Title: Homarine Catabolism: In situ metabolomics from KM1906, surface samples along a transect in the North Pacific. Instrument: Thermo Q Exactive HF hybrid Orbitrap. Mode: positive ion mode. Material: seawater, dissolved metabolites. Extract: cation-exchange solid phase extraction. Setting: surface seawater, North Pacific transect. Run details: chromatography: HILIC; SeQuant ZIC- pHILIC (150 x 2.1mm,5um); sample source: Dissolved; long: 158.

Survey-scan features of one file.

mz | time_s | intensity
183.524 | 109 | 4.7e4
232.154 | 109 | 3.6e4
174.149 | 109 | 3.5e4
273.254 | 109 | 3.5e4
287.162 | 109 | 3.3e4
209.138 | 109 | 3.2e4
209.117 | 109 | 2.8e4
242.223 | 110 | 6.9e4
105.070 | 110 | 5.5e4
223.154 | 110 | 4.7e4
204.123 | 110 | 3.9e4
392.288 | 110 | 3.4e4
208.170 | 110 | 3.3e4
213.112 | 110 | 3.2e4
211.108 | 110 | 3.0e4
149.133 | 110 | 2.6e4
166.123 | 111 | 8.3e4
176.107 | 111 | 6.3e4
210.149 | 111 | 5.6e4
474.894 | 111 | 4.2e4
353.936 | 111 | 3.5e4
215.175 | 111 | 2.6e4
229.191 | 112 | 7.6e4
165.102 | 112 | 5.0e4
324.167 | 112 | 4.7e4
133.084 | 112 | 4.3e4
82.053 | 112 | 4.3e4
121.101 | 113 | 8.2e4
62.982 | 113 | 7.8e4
348.248 | 113 | 7.6e4
158.096 | 113 | 6.0e4
226.144 | 113 | 4.7e4
327.201 | 113 | 4.0e4
196.133 | 113 | 3.7e4
303.190 | 113 | 2.6e4
304.248 | 113 | 2.6e4
274.274 | 114 | 8.5e4
156.081 | 114 | 8.2e4
172.076 | 114 | 7.5e4
369.135 | 114 | 6.6e4
290.269 | 114 | 6.0e4
127.076 | 114 | 4.6e4
254.175 | 114 | 4.2e4
199.144 | 114 | 3.7e4
112.051 | 114 | 3.6e4
120.056 | 114 | 3.5e4
243.055 | 114 | 3.3e4
187.133 | 114 | 2.9e4
180.138 | 114 | 2.9e4
91.051 | 114 | 2.8e4
346.174 | 115 | 7.6e4
302.185 | 115 | 6.4e4
286.157 | 115 | 5.8e4
355.368 | 115 | 3.7e4
299.162 | 115 | 3.5e4
335.978 | 115 | 3.3e4
120.081 | 115 | 3.1e4
111.067 | 115 | 3.1e4
111.117 | 115 | 2.8e4
285.147 | 115 | 2.7e4
121.029 | 116 | 8.4e4
229.155 | 116 | 5.2e4
208.128 | 116 | 5.0e4
147.080 | 116 | 4.1e4
158.060 | 116 | 3.9e4
238.086 | 116 | 3.2e4
84.056 | 116 | 2.2e4
159.030 | 116 | 1.9e4
298.157 | 117 | 5.7e4
116.071 | 117 | 5.7e4
228.160 | 117 | 4.7e4
96.056 | 117 | 3.6e4
124.112 | 117 | 3.1e4
182.060 | 117 | 3.1e4
226.053 | 117 | 3.0e4
114.105 | 117 | 1.9e4
168.066 | 118 | 4.3e4
225.110 | 118 | 3.9e4
88.051 | 118 | 2.9e4
256.072 | 118 | 2.0e4
141.113 | 118 | 8.3e4
121.086 | 118 | 5.9e4
192.066 | 118 | 4.3e4
150.085 | 118 | 3.6e4
208.170 | 118 | 3.0e4
186.185 | 118 | 1.7e4
85.065 | 119 | 5.0e4
161.038 | 119 | 4.4e4
288.113 | 119 | 3.0e4
130.123 | 119 | 2.9e4
131.086 | 119 | 2.9e4
88.096 | 119 | 2.3e4
212.033 | 119 | 2.0e4
428.276 | 119 | 2.0e4
220.154 | 121 | 4.4e4
106.066 | 121 | 3.2e4
157.170 | 121 | 2.0e4
227.201 | 121 | 1.8e4
296.170 | 121 | 1.7e4
343.296 | 122 | 5.8e4
185.129 | 122 | 4.2e4
110.097 | 122 | 3.1e4
183.055 | 122 | 2.9e4
264.160 | 122 | 2.5e4
144.927 | 122 | 2.4e4
116.053 | 122 | 2.3e4
174.091 | 122 | 2.2e4
170.081 | 122 | 1.9e4
207.092 | 123 | 5.7e4
196.076 | 123 | 4.3e4
193.134 | 123 | 4.0e4
234.185 | 123 | 3.2e4
109.076 | 123 | 2.9e4
178.986 | 123 | 2.2e4
347.181 | 123 | 1.7e4
155.070 | 124 | 4.9e4
127.039 | 125 | 6.0e4
181.134 | 125 | 4.8e4
179.118 | 125 | 3.6e4
490.058 | 126 | 8.4e4
513.134 | 126 | 6.8e4
141.102 | 126 | 5.5e4
257.153 | 126 | 5.4e4
158.071 | 126 | 5.2e4
138.085 | 126 | 2.9e4
353.936 | 126 | 2.8e4
249.066 | 126 | 2.6e4
192.096 | 126 | 2.2e4
299.149 | 126 | 2.2e4
243.207 | 126 | 2.0e4
126.075 | 126 | 1.8e4
115.089 | 127 | 8.5e4
344.207 | 127 | 6.4e4
189.114 | 127 | 6.3e4
196.087 | 127 | 5.7e4
289.122 | 127 | 5.1e4
256.202 | 127 | 4.6e4
208.133 | 127 | 4.3e4
72.045 | 127 | 3.6e4
215.139 | 127 | 3.6e4
286.213 | 127 | 3.2e4
296.141 | 127 | 3.1e4
234.134 | 127 | 2.9e4
392.288 | 127 | 2.8e4
101.108 | 127 | 1.9e4
286.012 | 128 | 8.4e4
145.076 | 128 | 8.0e4
264.066 | 128 | 6.8e4
184.097 | 128 | 5.3e4
240.181 | 128 | 5.3e4
312.229 | 128 | 4.3e4
466.982 | 128 | 4.1e4
453.344 | 128 | 4.1e4
105.045 | 128 | 3.5e4
114.408 | 128 | 2.3e4
148.087 | 128 | 1.9e4
230.175 | 129 | 8.6e4
183.113 | 129 | 7.4e4
143.118 | 129 | 6.6e4
275.233 | 129 | 5.9e4
112.112 | 129 | 2.3e4
191.111 | 129 | 2.3e4
113.079 | 130 | 6.4e4
136.100 | 130 | 5.1e4
186.055 | 130 | 4.2e4
340.259 | 130 | 2.4e4
360.181 | 130 | 2.3e4
181.026 | 130 | 8.5e4
140.071 | 130 | 4.5e4
140.082 | 130 | 3.3e4
68.050 | 130 | 1.8e4
200.165 | 132 | 8.4e4
358.201 | 132 | 4.1e4
129.102 | 132 | 3.9e4
220.133 | 132 | 7.0e4
206.045 | 132 | 5.3e4
133.076 | 132 | 4.8e4
243.134 | 132 | 4.8e4
244.264 | 132 | 4.0e4
167.118 | 132 | 3.4e4
116.017 | 133 | 7.3e4
150.085 | 133 | 7.3e4
198.113 | 133 | 5.6e4
234.170 | 133 | 5.4e4
254.046 | 133 | 5.0e4
167.082 | 133 | 4.8e4
122.060 | 133 | 4.8e4
137.096 | 133 | 4.7e4
225.135 | 133 | 4.4e4
230.970 | 133 | 4.3e4
163.087 | 133 | 4.1e4
177.066 | 133 | 3.8e4
248.071 | 133 | 3.8e4
360.249 | 133 | 3.8e4
206.118 | 133 | 3.4e4
244.154 | 133 | 3.3e4
175.108 | 133 | 2.8e4
136.039 | 133 | 2.4e4
232.155 | 134 | 8.4e4
230.248 | 134 | 7.7e4
